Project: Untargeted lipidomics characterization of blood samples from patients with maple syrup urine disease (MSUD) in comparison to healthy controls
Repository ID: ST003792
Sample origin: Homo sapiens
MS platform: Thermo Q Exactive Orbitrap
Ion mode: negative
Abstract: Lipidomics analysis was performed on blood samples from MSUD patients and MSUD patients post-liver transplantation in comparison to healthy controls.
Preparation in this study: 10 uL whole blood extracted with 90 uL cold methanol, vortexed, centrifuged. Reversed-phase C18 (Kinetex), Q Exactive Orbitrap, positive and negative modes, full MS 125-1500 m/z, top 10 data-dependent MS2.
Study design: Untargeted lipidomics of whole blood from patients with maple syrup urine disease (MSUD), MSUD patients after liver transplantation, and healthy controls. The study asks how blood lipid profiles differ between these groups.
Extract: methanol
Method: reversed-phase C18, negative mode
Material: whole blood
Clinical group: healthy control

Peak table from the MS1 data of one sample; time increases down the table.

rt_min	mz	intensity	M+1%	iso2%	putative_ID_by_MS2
3.08	445.369	4.3e5	38	-
3.08	779.592	3.5e5	43	-
3.08	785.582	2.8e5	-	-
3.10	836.544	2.1e7	51	-
3.10	887.561	6.5e6	51	17
3.10	777.577	8.4e5	45	-
3.10	647.465	7.9e5	39	-
3.10	365.342	5.1e5	-	-
3.10	774.531	4.6e5	-	-
3.10	1082.683	4.2e5	-	-
3.10	681.487	2.9e5	31	-
3.11	673.481	9.4e6	41	-
3.11	794.534	4.9e5	-	-
3.11	773.582	4.9e5	-	-
3.11	710.478	4.4e5	-	-
3.11	820.550	4.1e5	42	-
3.11	686.478	3.6e5	-	-
3.11	850.559	3.5e5	58	-
3.11	453.395	3.5e5	-	-
3.11	747.497	3.4e5	46	-
3.13	762.531	4.7e6	45	-
3.13	863.565	3.2e6	-	-
3.13	913.581	1.2e6	59	22	PI 40:4, C49H87O13P [M-H]-
3.13	796.549	5.7e5	62	-
3.13	1376.048	3.6e5	-	-
3.14	761.581	1.2e8	46	12
3.14	788.545	3.3e7	48	22
3.14	838.560	2.2e7	49	-
3.14	1464.148	5.6e6	-	-
3.14	699.497	3.9e6	45	-	PA 36:2, C39H73O8P [M-H]-
3.14	687.543	3.4e6	48	-
3.14	920.632	3.0e6	55	17
3.14	723.497	2.0e6	44	-	PA 38:4, C41H73O8P [M-H]-
3.14	860.609	8.7e5	46	-
3.14	786.506	7.8e5	-	-
3.14	737.537	7.0e5	-	-
3.16	864.575	9.5e6	50	-
3.16	787.597	7.4e6	41	-
3.16	736.493	1.4e6	44	-	PE 36:5, C41H72NO8P [M-H]-
3.16	800.464	6.5e5	-	-
3.16	141.016	4.8e5	-	-
3.16	353.342	3.1e5	-	-
3.18	840.575	3.8e7	51	-
3.18	712.492	2.2e6	41	-	PE 34:3, C39H72NO8P [M-H]-
3.18	812.970	1.1e6	82	-
3.18	890.591	8.5e5	54	-	PC 40:7, C48H82NO8P [M+CH3COO]-
3.18	776.548	8.2e5	35	-
3.18	822.565	5.5e5	57	-
3.18	852.576	5.4e5	54	-
3.18	772.551	3.8e5	-	-
3.18	827.563	3.6e5	-	-
3.20	816.576	2.1e8	49	-	C42H80NO8P [M+CH3COO]-
3.20	762.508	9.9e7	48	-
3.20	720.497	1.7e7	-	-
3.20	866.590	8.1e6	53	-
3.20	802.560	4.9e6	50	-	C43H81NO10P-
3.20	775.597	4.2e6	58	-
3.20	708.498	3.3e6	-	-	C40H72NO7P [M-H]-
3.20	339.200	1.9e6	-	-
3.20	696.497	1.3e6	-	-
3.20	750.508	1.0e6	-	-
3.20	778.562	9.9e5	57	-
3.20	675.497	9.2e5	-	-
3.20	297.153	9.2e5	-	-
3.20	707.502	7.7e5	-	-
3.20	326.188	7.6e5	8	-
3.20	794.571	7.1e5	53	18
3.20	798.565	6.7e5	-	-
3.20	898.579	6.7e5	-	-
3.20	744.498	6.3e5	43	-
3.20	684.498	5.0e5	-	-
3.20	774.570	4.9e5	-	-
3.20	234.975	4.6e5	-	-
3.20	235.973	3.5e5	-	-
3.20	236.971	3.1e5	-	-
3.20	795.534	2.8e5	-	-
3.22	738.508	1.4e8	45	-
3.22	714.508	8.2e7	42	-
3.22	764.523	7.3e7	48	-	PE 38:5, C43H76NO8P [M-H]-
3.22	842.591	4.6e7	52	15
3.22	1498.080	2.1e6	52	-
3.22	805.579	1.1e6	-	-
3.22	828.575	9.4e5	35	-
3.24	746.513	1.1e7	49	-
3.24	830.592	4.9e6	48	-
3.24	824.581	2.2e6	43	-
3.24	813.978	2.2e6	79	-
3.24	800.581	2.0e6	-	-	C42H80NO7P [M+CH3COO]-
3.24	367.358	1.7e6	-	-
3.24	702.509	1.6e6	35	-
3.24	534.409	1.1e6	-	-
3.24	854.590	9.6e5	-	-	C46H84NO8P [M+HCOO]-
3.24	850.597	5.2e5	-	-
3.24	734.513	3.7e5	-	-
3.26	818.592	8.2e7	49	14
3.26	789.613	1.6e7	47	-
3.26	772.529	5.1e6	50	-
3.26	892.607	2.3e6	54	-
3.26	826.596	2.0e6	50	-	C46H85NO9P-
3.26	752.523	1.7e6	47	20	PE 37:4, C42H76NO8P [M-H]-
3.28	722.513	3.7e7	47	21
3.28	698.513	5.0e6	45	-
3.28	790.537	3.9e6	52	-
3.28	815.629	2.0e6	51	-
3.28	690.508	1.9e6	44	-
3.28	852.612	1.3e6	-	-	C46H84NO7P [M+CH3COO]-
3.28	1476.098	1.2e6	93	45
3.28	1393.857	9.0e5	83	-
3.28	728.524	6.6e5	-	-	PE 35:2, C40H76NO8P [M-H]-
3.28	856.605	4.2e5	51	-
3.28	1367.839	3.8e5	77	-
3.28	1441.039	3.5e5	-	-
3.30	844.607	7.1e7	52	-	PC 36:2, C44H84NO8P [M+CH3COO]-
3.30	716.524	6.6e7	44	11
3.30	748.528	3.6e7	49	-
3.30	868.607	1.6e7	51	-
3.30	841.645	8.1e5	-	-
3.30	806.591	8.1e5	46	-
3.30	1485.072	7.3e5	-	-
3.30	803.630	7.0e5	-	-
3.30	1493.076	3.7e5	-	-
3.31	766.539	5.0e7	49	13
3.31	742.539	3.2e7	46	-
3.31	596.526	1.5e7	41	-
3.31	792.554	5.4e6	49	-	PE 40:5, C45H80NO8P [M-H]-
3.31	736.529	3.7e6	47	16
3.31	832.607	2.3e6	52	15
3.31	536.504	2.0e6	35	-
3.31	894.622	1.2e6	56	-
3.31	867.659	1.2e6	38	-
3.31	1461.072	4.5e5	-	-
3.31	597.476	4.1e5	-	-
3.31	1468.069	2.8e5	-	-
3.33	870.622	1.2e7	53	16
3.33	1369.857	5.8e6	71	33
3.33	599.500	3.6e6	-	-
3.33	804.612	3.4e6	47	-
3.33	533.406	3.1e6	-	-
3.33	730.539	2.4e6	46	-
3.33	572.481	2.0e6	-	-
3.33	802.597	1.6e6	47	-
3.33	762.544	1.5e6	45	-	C44H78NO7P [M-H]-
3.33	1309.835	1.4e6	-	-
3.33	855.664	6.6e5	-	-
3.33	780.553	5.9e5	-	-
3.33	674.512	4.4e5	-	-
3.33	858.621	3.7e5	-	-
3.33	673.505	3.2e5	-	-
3.35	750.544	1.0e8	48	17
3.35	774.544	2.2e7	47	-
3.35	700.529	2.1e7	43	13	C39H76NO7P [M-H]-
3.35	817.644	9.1e6	52	15
3.35	1395.872	5.7e6	87	-
3.35	821.611	4.0e6	28	6
3.35	854.627	1.9e6	39	-
3.35	1335.851	1.8e6	78	-
3.35	830.628	9.9e5	-	-
3.35	395.389	9.0e5	33	-
3.35	473.385	7.2e5	32	-
3.35	896.637	7.1e5	63	-
3.35	1290.071	4.2e5	-	-
3.35	800.558	3.4e5	60	-
3.35	880.645	3.3e5	42	-
3.37	846.623	2.9e7	52	16
3.37	776.559	2.7e7	50	-
3.37	869.675	2.3e7	55	-
3.37	726.545	1.1e7	48	-
3.37	843.660	1.1e7	52	-
3.37	794.570	6.2e6	49	13
3.37	764.560	2.5e6	46	21
3.37	581.527	6.7e5	-	-
3.37	1496.102	5.8e5	-	-
3.37	795.637	4.5e5	49	-
3.37	611.545	3.5e5	-	-
3.39	744.555	2.7e7	46	12
3.39	831.661	3.4e6	53	14
3.39	1048.758	2.5e6	71	28
3.39	675.520	2.3e6	44	-
3.39	770.571	2.3e6	51	-
3.39	714.545	1.3e6	-	-	C40H78NO7P [M-H]-
3.39	1383.872	8.5e5	96	41
3.39	889.701	8.4e5	-	-
3.39	873.640	7.8e5	-	-
3.39	547.422	6.9e5	-	-
3.39	802.575	6.5e5	49	-	C47H82NO7P [M-H]-
3.39	767.608	5.4e5	-	-
3.39	593.373	3.2e5	56	-
3.41	778.576	5.1e7	51	21	C45H81NO7P-
3.41	1397.888	2.2e7	78	36
3.41	1337.866	6.0e6	72	33
3.41	857.676	5.7e6	49	-
3.41	806.629	2.0e6	49	-
3.41	1030.741	2.0e6	-	-
3.41	1423.904	9.1e5	-	-
3.41	601.517	8.6e5	-	-
3.41	1074.772	5.4e5	-	-
3.41	883.695	3.9e5	-	-
3.41	887.686	3.3e5	36	-
3.41	155.322	2.8e5	-	-
3.44	871.691	8.9e7	54	-
3.44	845.676	4.7e7	54	15
3.44	728.560	2.5e7	45	14
3.44	651.521	6.1e6	-	-
3.44	804.591	2.2e6	48	-
3.44	676.589	1.9e6	-	-
3.44	797.652	1.8e6	46	-
3.44	755.581	1.5e6	-	-
3.44	771.637	1.2e6	40	-
3.44	848.645	8.4e5	-	-
3.44	743.608	4.6e5	48	-
3.44	1076.787	3.9e5	-	-
3.44	882.659	3.3e5	-	-
3.46	623.573	3.1e7	-	-
3.46	897.707	3.8e6	53	-
3.46	625.580	2.8e6	-	-
3.46	626.548	2.5e6	-	-
3.46	769.623	2.4e6	45	-
3.46	702.603	2.1e6	-	-
3.46	1194.809	1.5e6	65	-
3.46	609.558	1.2e6	-	-
3.46	847.646	7.3e5	-	-
3.46	772.587	6.0e5	54	-	PE 38:1, C43H84NO8P [M-H]-
3.46	638.573	5.9e5	-	-
3.46	953.695	5.8e5	-	-	C51H99N2NaO10P-
3.46	846.623	3.2e5	-	-
3.46	548.425	3.1e5	-	-
3.46	821.633	2.9e5	-	-
3.48	859.691	1.7e7	53	16
3.48	885.708	2.5e6	56	-
3.48	627.521	1.7e6	-	-
3.48	1425.919	1.6e6	71	-
3.48	889.701	8.5e5	59	-
3.48	1032.756	8.2e5	60	-
3.48	891.716	5.4e5	-	-
3.48	785.656	3.8e5	-	-
3.48	639.521	3.6e5	-	-
3.50	704.620	5.0e7	49	-
3.50	679.552	1.3e7	40	-
3.50	678.604	1.3e7	47	-
3.50	652.589	7.2e6	-	-
3.50	644.598	4.5e6	-	-
3.50	654.539	4.5e6	-	-
3.50	690.604	2.9e6	49	-
3.50	707.594	2.6e6	44	-
3.50	756.591	1.8e6	49	26
3.50	782.603	1.5e6	50	-	C45H86NO7P [M-H]-
3.50	734.631	1.5e6	-	-
3.50	618.582	1.2e6	-	-
3.50	807.605	7.2e5	-	-
3.50	655.564	6.8e5	-	-
3.52	873.707	1.3e8	55	17
3.52	899.722	6.1e6	60	-
3.52	651.605	5.4e6	-	-
3.52	799.669	2.8e6	46	11
3.52	849.663	1.9e6	51	35
3.52	654.602	1.7e6	-	-
3.52	876.680	1.0e6	-	-
3.52	731.640	9.5e5	-	-
3.52	808.622	9.4e5	48	-
3.52	955.710	9.3e5	58	21
3.52	722.630	7.2e5	38	-
3.52	696.617	6.8e5	-	-
3.52	705.569	4.0e5	-	-
3.52	903.720	3.5e5	-	-
3.52	637.593	3.0e5	-	-
3.52	936.707	2.9e5	-	-
3.54	692.620	6.2e6	48	-
3.54	666.605	2.7e6	51	-
3.54	739.589	1.9e6	58	16
3.54	718.637	5.9e5	-	-
3.54	912.707	3.4e5	56	-
3.54	695.595	3.1e5	-	-
3.56	706.636	1.1e8	49	-
3.56	680.620	3.5e7	47	14
3.56	646.614	1.1e7	47	-
3.56	682.592	8.0e6	-	-
3.56	709.610	7.8e6	44	-
3.56	683.595	5.9e6	55	22
3.56	887.723	5.5e6	51	-
3.56	620.598	3.6e6	40	-	C40H78NO3-
3.56	681.568	2.7e6	-	-
3.56	656.576	2.4e6	43	39
3.56	736.648	1.6e6	56	-
3.56	784.622	8.4e5	51	-
3.56	687.557	4.5e5	42	-
3.56	902.855	3.4e5	60	-
3.57	732.652	5.1e6	52	-
3.57	664.625	1.1e6	55	-
3.57	810.639	6.8e5	46	-
3.57	690.641	5.2e5	38	-
3.57	672.631	3.9e5	-	-
3.59	901.739	1.5e7	56	17
3.59	720.651	2.1e6	50	-
3.59	724.647	1.9e6	52	-
3.59	726.662	1.8e6	43	11
3.59	697.611	1.1e6	-	-
3.59	877.689	1.0e6	46	44
3.59	634.614	9.6e5	40	-
3.59	617.482	7.0e5	50	17
3.59	904.711	5.6e5	58	18
3.59	914.722	5.3e5	66	-
3.59	947.754	4.2e5	54	23
3.59	930.716	4.2e5	42	-
3.59	827.701	3.9e5	47	-
3.59	700.602	3.8e5	-	-
3.59	983.741	3.1e5	55	-
3.59	694.636	8.7e6	50	13
3.59	670.592	1.1e6	46	-
3.59	982.785	3.2e5	-	-
3.61	738.665	8.7e5	-	-
3.62	708.651	8.5e7	49	16
3.62	684.607	1.2e7	45	33
3.62	711.626	1.1e7	45	-
3.62	648.630	7.8e6	49	-	C42H82NO3-
3.62	734.667	7.2e6	51	-
3.62	692.657	3.1e6	46	-
3.62	808.613	1.8e6	60	-
3.62	666.641	1.7e6	41	11
3.62	723.594	7.3e5	47	-
3.62	960.806	5.4e5	69	-
3.62	974.822	5.1e5	-	-
3.62	904.871	5.0e5	55	-
3.62	932.902	3.6e5	-	-
3.62	790.654	3.6e5	-	-
3.62	988.836	3.0e5	-	-
3.64	722.667	3.9e6	51	16
3.64	698.618	7.4e5	46	-
3.64	305.198	6.4e5	-	-
3.64	931.761	6.3e5	38	-
3.64	714.648	5.8e5	35	-
3.64	680.657	4.7e5	-	-
3.64	932.731	4.5e5	73	-
3.64	134.893	4.3e5	-	-
3.64	662.645	3.8e5	-	-
3.64	916.736	3.8e5	77	23
3.64	726.646	2.9e5	-	-
3.67	736.683	6.4e6	50	19
3.67	739.661	9.4e5	-	-
3.67	676.661	5.3e5	-	-
3.68	694.673	4.9e6	52	12
3.68	933.776	3.1e5	55	25
3.69	708.688	2.9e5	63	-
3.70	701.595	1.8e6	-	-
3.70	703.599	3.1e5	22	-
3.72	722.704	4.3e5	51	-
3.75	715.611	5.5e5	52	18
3.75	785.671	3.2e5	66	26
3.79	913.707	2.8e5	77	-
3.80	863.692	2.9e5	64	44
3.81	889.707	8.0e5	67	-
3.81	913.751	3.2e5	59	-
3.81	915.722	5.5e5	-	-
3.81	916.726	5.3e5	-	-
3.85	891.723	1.2e6	66	46
3.85	915.767	9.7e5	65	-
3.85	917.733	6.3e5	-	-
3.85	918.741	6.2e5	-	-
3.85	941.782	5.4e5	68	-
3.88	917.782	1.4e6	61	16
3.88	129.054	3.2e5	-	-
3.88	171.102	3.1e5	11	-
3.88	891.767	3.0e5	58	-
3.89	893.738	1.1e6	69	49
3.89	943.797	7.6e5	62	-
3.89	235.974	5.1e5	7	-
3.89	184.097	3.7e5	11	-
3.90	919.753	7.5e5	-	-
3.90	920.757	7.2e5	63	-
3.91	312.172	1.1e6	-	-
3.91	365.219	2.9e5	-	-
3.92	921.769	5.4e5	73	53
3.95	311.169	6.1e6	-	-	C17H27O3S-
3.95	325.185	5.8e6	20	5	C18H29O3S-
3.95	339.200	3.8e6	20	5	C19H31O3S-
3.95	297.153	1.9e6	17	6	C16H25O3S-
3.95	158.975	1.4e6	-	-
3.95	265.148	6.0e5	14	5
3.95	313.165	2.8e5	-	-
3.96	389.310	4.0e6	25	3
4.05	134.893	2.9e5	-	-
4.72	217.003	1.9e6	7	1
4.72	201.025	1.7e6	10	14
4.72	234.976	1.1e6	6	37
4.75	141.016	3.2e6	5	1
4.83	810.530	4.9e5	48	20
